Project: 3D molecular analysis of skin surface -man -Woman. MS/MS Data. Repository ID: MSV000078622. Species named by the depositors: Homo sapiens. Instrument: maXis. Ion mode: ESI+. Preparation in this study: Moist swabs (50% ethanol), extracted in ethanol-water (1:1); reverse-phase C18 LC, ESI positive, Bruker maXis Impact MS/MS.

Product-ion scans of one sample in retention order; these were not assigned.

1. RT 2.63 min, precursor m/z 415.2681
413.2676|100 336.8847|46 97.9691|44 337.4182|44 381.7208|41 298.1143|40 213.0723|39 254.9931|39 280.1053|38 367.9401|38 369.4341|38 374.8470|37 392.2354|37 197.2025|36 184.8926|35 207.1018|35 378.8375|34 373.8921|33 413.3210|32 338.3034|31 345.2159|30 389.2773|30 220.9224|28 335.1848|28 208.8582|28 412.3142|28 272.8846|24 232.0413|21

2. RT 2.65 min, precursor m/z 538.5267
509.9975|100 498.4873|64 214.0376|53 510.5052|50 263.1124|43 501.0049|42 411.7124|41 536.1825|41 464.8990|40 259.0481|39 517.7731|39 175.0454|38 253.1946|38 535.9890|37 489.4821|36 177.9906|36 527.4813|36 385.0832|35 299.7452|33 123.0507|33 205.9690|33 519.5225|33 271.0933|31 294.9036|29 181.0488|28 273.1121|28 312.9734|28 475.1498|28

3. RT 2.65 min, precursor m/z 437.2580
263.9911|100 170.0578|88 113.0847|83 141.9597|77 294.0157|77 397.1854|74 418.9149|72 120.0821|71 399.2171|71 370.1919|69 403.1487|69 258.1393|68 422.3473|68 122.9227|63 375.8301|63 210.9716|62 411.3128|62 425.0057|62 401.0736|57 405.8222|57 307.2403|55 267.1920|54 127.9910|51 275.7527|49 303.1034|49 355.0874|46 396.2381|46 434.8756|38

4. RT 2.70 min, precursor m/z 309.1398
285.0764|100 102.9189|95 245.9765|95 275.0824|95 267.7942|86 270.0464|86 227.1416|85 293.1599|81 269.0396|75 135.0445|73 177.0546|73 219.0541|70 271.2708|70 285.1067|70 307.1148|68 148.9335|64 155.0023|64 270.8903|64 255.0473|61 269.0886|61 234.0829|58 287.0353|58 208.9877|56 200.8833|54 207.2136|54 264.2078|53 219.1042|44 224.8261|44

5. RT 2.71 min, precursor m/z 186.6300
185.0902|100 141.9616|97 143.9645|95 141.9811|86 100.9399|84 153.0496|83 125.9862|75 113.9646|73 103.0784|69 128.9564|67 145.1115|64 145.9227|64 82.0090|61 98.9644|61 157.9971|59 135.1162|58 144.9917|58 163.1132|58 163.9427|56 143.9942|55 164.9814|53 182.9953|53 147.0887|48 118.9617|16 115.9725|14

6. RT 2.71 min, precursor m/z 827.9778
825.9686|100 827.9758|41 630.7973|31 783.1033|28 461.0412|28 646.3206|27 513.0610|26 726.4512|26 357.1981|25 677.9904|24 745.1333|24 607.1819|23 373.1230|23 544.9085|23 753.6043|23 590.9385|22 700.0175|22 327.9451|21 392.0622|21 461.0754|21 706.4292|21 715.0716|21 825.8326|21 635.1481|20 676.5610|20 81.0190|19 638.3016|19 762.1121|19

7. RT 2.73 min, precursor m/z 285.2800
285.2782|100 121.1202|39 135.1255|36 279.9457|34 236.1029|33 235.0430|31 228.0123|29 157.9947|29 265.2538|28 267.1008|28 225.8150|27 229.2336|27 248.0596|27 231.1451|26 225.1068|25 214.1311|24 283.1458|24 133.0470|23 223.8724|22 241.1103|21 106.1108|21 259.9619|20 283.2282|20 206.8615|18 199.0654|17 245.1409|17 266.2529|17 267.0036|17

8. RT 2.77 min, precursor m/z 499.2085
172.0070|100 263.9975|89 283.1577|84 430.2895|82 413.2683|81 129.1078|79 171.0323|74 272.9706|71 341.2893|68 215.0492|66 451.9211|65 151.0391|63 321.1264|63 497.2415|63 184.0736|61 315.2022|61 433.0763|60 201.0298|58 323.1230|58 469.0703|58 315.0750|56 297.1427|55 441.0432|55 327.2030|53 420.9007|53 235.0820|50 397.9233|50 191.0805|47

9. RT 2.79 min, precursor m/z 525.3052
181.0432|100 107.8582|95 245.0224|91 361.2072|84 456.0893|84 219.1026|82 433.8760|82 483.0992|82 422.1919|80 499.3561|80 436.2669|79 447.9154|79 189.0914|77 339.2155|77 402.3260|77 483.3442|77 145.0612|75 498.9826|75 522.3430|75 430.1369|71 111.0476|70 480.5264|70 307.1107|64 312.0411|62 224.9843|61 313.1001|61 387.0426|61 292.0569|59

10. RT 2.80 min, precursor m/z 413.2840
358.0711|100 308.3190|80 373.9229|75 358.2745|74 180.9604|68 239.0842|68 154.0055|65 316.2029|64 325.7181|64 135.9757|62 251.0932|61 351.9743|61 389.2852|61 277.0099|59 173.0762|58 260.7163|58 393.3319|58 255.1044|57 373.0499|57 392.9413|57 395.2643|57 295.0710|55 307.1287|55 330.1144|55 371.3223|55 411.3445|55 372.1933|54 137.0662|52

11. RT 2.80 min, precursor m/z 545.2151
541.9302|100 526.5016|89 519.0281|72 537.9949|66 498.5129|65 502.9825|64 507.5002|62 485.0827|60 114.9717|58 412.5083|58 500.9887|58 509.9971|57 519.5089|57 76.9377|56 326.1672|55 491.4852|55 507.9935|53 431.9383|52 527.5087|52 466.9222|51 501.1240|51 510.0723|51 527.0007|51 394.0348|50 359.8620|47 528.5010|47 309.7463|45 325.0827|45

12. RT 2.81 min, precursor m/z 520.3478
498.4918|100 503.3072|83 507.5003|64 177.1288|61 445.4719|59 500.9851|54 452.9626|52 517.2706|49 268.0808|47 268.8895|47 442.4278|46 473.9360|46 291.0067|45 466.6643|45 343.0970|44 442.8716|44 467.1588|44 517.3883|44 518.2623|44 473.0526|43 509.9960|43 518.2170|40 480.9934|39 482.9637|39 503.2325|39 385.2243|38 435.0666|38 205.0479|36

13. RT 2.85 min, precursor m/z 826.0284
286.3480|100 372.0245|92 548.3376|85 203.9239|78 559.9504|78 576.4672|75 826.0291|73 822.0140|72 229.9333|70 583.9101|68 179.1181|65 339.9013|65 407.2427|65 823.0215|65 366.9409|63 375.7840|63 674.9213|62 434.0918|60 500.9629|60 675.7900|60 297.7950|58 357.9093|58 449.9226|58 687.1930|58 600.2291|57 693.9399|57 216.0076|55 284.8850|55

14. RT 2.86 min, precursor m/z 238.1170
192.1003|100 120.0818|83 227.0126|60 137.9660|51 103.0683|50 152.9626|50 166.0900|49 91.0579|48 169.9203|47 163.9606|44 194.9705|44 154.9924|40 219.1277|40 197.9830|37 167.8566|36 164.9993|34 224.1136|34 185.0442|33 231.9292|33 164.9789|31 120.9188|21 197.0545|13 201.9791|11

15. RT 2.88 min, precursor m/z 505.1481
213.1856|100 450.4459|78 130.0411|77 373.1920|74 278.2134|67 356.9723|66 437.0777|64 487.1008|62 245.8297|60 115.9531|59 182.0596|59 178.2056|58 181.0460|58 309.1239|58 413.9928|58 490.7618|58 503.2993|58 362.8769|56 416.2755|56 245.1282|55 296.0289|55 472.3515|55 393.1937|53 309.9564|52 474.9805|52 500.5796|52 249.0163|51 372.1740|51

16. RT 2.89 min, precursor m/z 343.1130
181.0541|100 325.0995|67 285.0965|38 116.1396|37 198.0474|37 118.0626|36 183.0410|36 177.0572|35 180.9389|34 199.0555|33 237.9501|33 269.0265|33 89.1088|32 182.0583|32 97.0299|31 131.0027|31 145.0491|29 238.9796|29 308.1163|29 296.0562|29 140.0527|28 171.8792|26 251.0049|26 315.0538|26 317.0988|26 207.0645|24 284.0994|24 267.0326|23

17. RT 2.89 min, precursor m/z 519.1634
427.0099|100 366.0073|95 427.9522|91 426.8989|90 499.4805|83 180.0994|81 230.9754|79 169.8632|72 231.0783|72 311.1347|71 337.9374|71 489.9906|71 451.4812|69 223.8603|64 327.3578|64 182.0488|62 508.0113|62 468.4498|60 481.8228|60 229.9241|57 451.2867|53 448.9520|52 500.1968|50 503.3260|48 423.8289|47 218.0155|43 475.7745|43 459.0178|33

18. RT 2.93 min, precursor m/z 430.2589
242.1371|100 203.8926|85 235.9805|82 216.1333|81 115.0421|79 261.0409|79 394.0782|79 268.8438|76 339.1935|76 98.9842|74 108.9730|74 144.8982|74 389.2224|74 407.2104|68 124.1214|66 160.9524|66 197.0601|66 218.9451|66 367.2877|66 352.1797|65 349.7118|61 128.1104|58 195.9888|58 278.8179|58 370.2302|58 210.9427|55 267.1010|55 374.1115|55

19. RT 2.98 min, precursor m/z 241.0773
170.0602|100 160.0876|85 171.1209|85 176.0261|78 217.9333|77 114.1283|74 203.0297|71 100.9559|68 201.0243|67 205.1562|67 90.9573|64 222.0537|64 175.0295|62 228.9958|58 181.0459|56 199.9760|56 126.9642|51 231.9534|49 239.0073|49 152.9552|48 159.0695|48 223.0988|46 183.9576|42 200.0098|42 239.1276|42 131.0871|41 123.1103|39 185.1525|26

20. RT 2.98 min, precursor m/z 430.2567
95.0874|100 207.9762|96 115.0442|79 99.0430|76 162.0626|76 384.0456|76 241.8678|67 355.1924|66 385.9393|66 230.8485|64 289.0820|64 397.3401|64 216.1223|61 279.9988|61 271.0868|60 362.3238|60 233.0636|59 265.7205|57 387.1165|57 159.0637|56 254.0915|56 428.1705|56 412.8680|54 263.1414|51 193.0860|50 385.9002|50 218.8273|49 302.0442|49

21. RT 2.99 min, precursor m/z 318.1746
260.0612|100 134.0911|84 300.2553|81 225.2291|74 211.0034|72 276.0370|72 106.0410|70 181.0529|65 254.1074|59 271.0507|59 159.9391|58 228.9687|58 281.9034|54 257.8899|51 281.1454|51 218.0685|49 287.0150|48 206.9386|46 133.0997|45 265.2439|43 316.1433|43 287.0858|39 253.0964|36 299.2321|22

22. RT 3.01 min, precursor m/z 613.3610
381.0641|100 570.3202|95 131.0506|91 269.1016|88 407.9456|86 506.0577|83 572.1224|83 419.1918|81 243.0235|78 370.7779|78 551.1088|78 575.7218|78 390.0865|76 415.1638|74 228.9205|72 317.2086|72 470.0880|71 546.9542|71 368.0775|69 533.7383|69 429.1675|67 539.0894|67 237.0791|66 357.1603|64 493.0349|64 366.0416|62 529.1462|62 565.0947|60

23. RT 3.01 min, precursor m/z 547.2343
526.9890|100 526.4987|53 318.8624|40 527.4876|35 539.0201|33 302.0891|32 200.1449|31 453.1530|30 228.9111|29 115.9570|29 470.9772|29 139.0701|28 483.5148|27 508.8729|26 527.9980|25 175.9838|24 252.9761|24 419.0370|24 517.9808|24 339.9341|24 509.4702|24 133.0882|23 133.9666|23 393.2490|23 516.9808|23 176.9778|22 229.9272|22 381.0374|22

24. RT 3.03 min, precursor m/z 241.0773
159.9718|100 181.0464|80 223.0928|50 220.9490|39 145.0659|38 187.0799|33 221.0863|33 202.9786|32 182.9521|30 183.0975|30 195.1706|30 239.1211|29 195.1220|28 108.8816|27 159.0636|26 207.0817|26 225.1574|26 182.0596|26 239.1796|22 214.9875|22 203.8840|20 222.1189|20 222.8402|20 205.0507|16 134.8918|13 210.2120|12 223.8008|11

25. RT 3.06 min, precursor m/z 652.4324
635.3849|100 636.3854|72 425.1370|55 383.2192|53 639.1967|52 548.4585|51 341.2379|50 133.0882|45 635.4739|45 209.1545|44 556.1423|44 130.1069|42 330.8271|42 457.1056|40 440.1744|39 243.1352|39 222.9918|38 367.8829|38 441.2512|38 569.0090|38 326.0162|37 317.9924|35 407.1944|32 407.9858|32 397.2528|31 533.0168|31 219.7438|30 483.8387|30

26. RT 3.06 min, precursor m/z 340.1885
112.9895|100 212.2134|86 267.1522|81 140.0480|80 329.6932|78 329.1848|77 89.0581|73 321.1550|73 203.0382|69 338.3290|67 293.0304|66 151.0220|64 258.0977|63 278.9123|61 295.0676|61 256.8810|59 320.0611|59 288.9061|58 289.0786|56 230.9513|55 167.0351|50 284.2236|50 242.8312|44 221.0555|36 277.7523|31 193.0883|17 326.0989|17

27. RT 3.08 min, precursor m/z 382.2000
313.9634|100 372.2163|97 232.9091|86 331.2326|86 371.1923|86 323.2375|85 343.8972|83 344.2073|81 314.2209|80 339.3584|76 174.0856|75 296.1899|75 320.0326|75 137.9623|71 224.8082|69 261.0602|68 380.2953|68 380.2099|64 233.0427|61 263.0898|61 232.0746|59 335.1666|58 283.1510|56 295.1937|56 354.0757|56 380.2487|54 249.1514|53 362.8884|53

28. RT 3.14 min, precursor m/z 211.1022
146.0838|100 148.0967|97 195.1190|94 177.1657|89 166.1104|84 178.0623|84 209.0802|84 167.0759|79 165.1270|76 78.0289|74 143.9964|71 168.9281|71 125.9861|69 193.9020|69 153.0609|68 168.9462|68 133.0950|66 145.0658|65 209.1227|61 176.9274|58 181.0245|58 191.0281|56 170.9828|55 181.0754|53 132.9688|45 149.0543|44 119.0810|42 167.0504|37

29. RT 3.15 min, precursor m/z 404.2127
349.0605|100 364.1135|92 401.9784|87 272.1526|86 349.1795|84 307.8542|77 402.2218|71 133.0307|69 364.4022|69 366.1593|69 342.0726|68 317.7154|66 317.0985|65 393.7066|63 211.0899|61 229.0317|61 317.1942|61 328.9690|61 215.0141|60 401.1273|60 360.9881|58 384.1427|58 144.9628|56 385.2278|56 394.2003|56 359.1485|55 398.7929|55 363.1952|53

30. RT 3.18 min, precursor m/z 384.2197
373.2080|100 232.1380|51 227.0590|48 203.0209|44 255.0087|44 373.7185|44 218.9861|44 217.0732|43 374.7155|41 337.0670|40 343.0743|40 367.0851|40 263.1508|40 282.9866|38 339.1454|38 382.2921|38 295.2012|37 369.3534|36 285.0122|35 306.9992|35 150.0720|34 381.7243|34 324.3185|33 296.1929|33 224.0119|32 365.1508|32 149.1325|28 219.2129|28
